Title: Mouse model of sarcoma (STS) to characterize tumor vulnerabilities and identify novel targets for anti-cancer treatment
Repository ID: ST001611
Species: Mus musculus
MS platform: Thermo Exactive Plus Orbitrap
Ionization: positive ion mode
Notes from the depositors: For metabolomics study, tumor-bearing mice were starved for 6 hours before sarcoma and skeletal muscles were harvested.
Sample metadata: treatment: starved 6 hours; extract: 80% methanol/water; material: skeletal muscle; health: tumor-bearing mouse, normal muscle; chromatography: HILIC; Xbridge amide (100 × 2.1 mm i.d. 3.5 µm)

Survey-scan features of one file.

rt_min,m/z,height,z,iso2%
5.47,717.526,3.5e4,-,-
5.47,758.456,2.7e4,-,-
5.47,430.243,1.9e4,-,-
5.49,758.625,1.9e5,1,-
5.49,758.640,1.9e5,-,-
5.51,780.551,2.9e5,-,-
5.51,141.139,7.9e4,-,-
5.51,81.289,3.5e4,-,-
5.51,734.614,2.9e4,-,-
5.51,144.150,2.2e4,-,-
5.51,87.173,2.1e4,-,-
5.54,304.212,1.8e5,1,-
5.54,716.523,8.0e4,-,-
5.56,139.050,1.4e5,-,-
5.56,434.032,2.6e4,-,-
5.56,398.762,2.4e4,-,-
5.56,206.118,1.8e4,-,-
5.59,733.610,1.3e5,-,-
5.59,342.337,9.2e4,-,-
5.59,158.100,6.4e4,-,-
5.59,434.283,1.8e4,-,-
5.61,766.574,2.7e5,1,-
5.61,720.554,1.5e5,-,-
5.61,787.595,1.3e5,1,-
5.61,743.541,2.9e4,-,-
5.61,578.374,2.6e4,-,-
5.63,74.097,1.8e5,-,-
5.63,152.057,1.7e5,-,-
5.63,268.104,1.8e4,-,-
5.66,114.066,4.0e5,-,-
5.68,759.499,3.8e4,-,-
5.68,770.058,1.8e4,-,-
5.71,247.173,1.6e5,1,-
5.73,578.039,2.3e4,-,-
5.73,784.508,1.8e4,-,-
5.75,742.538,5.4e4,-,-
5.75,266.139,5.1e4,1,-
5.78,724.528,1.3e5,1,-
5.78,130.134,9.8e4,-,-
5.78,300.947,3.6e4,-,-
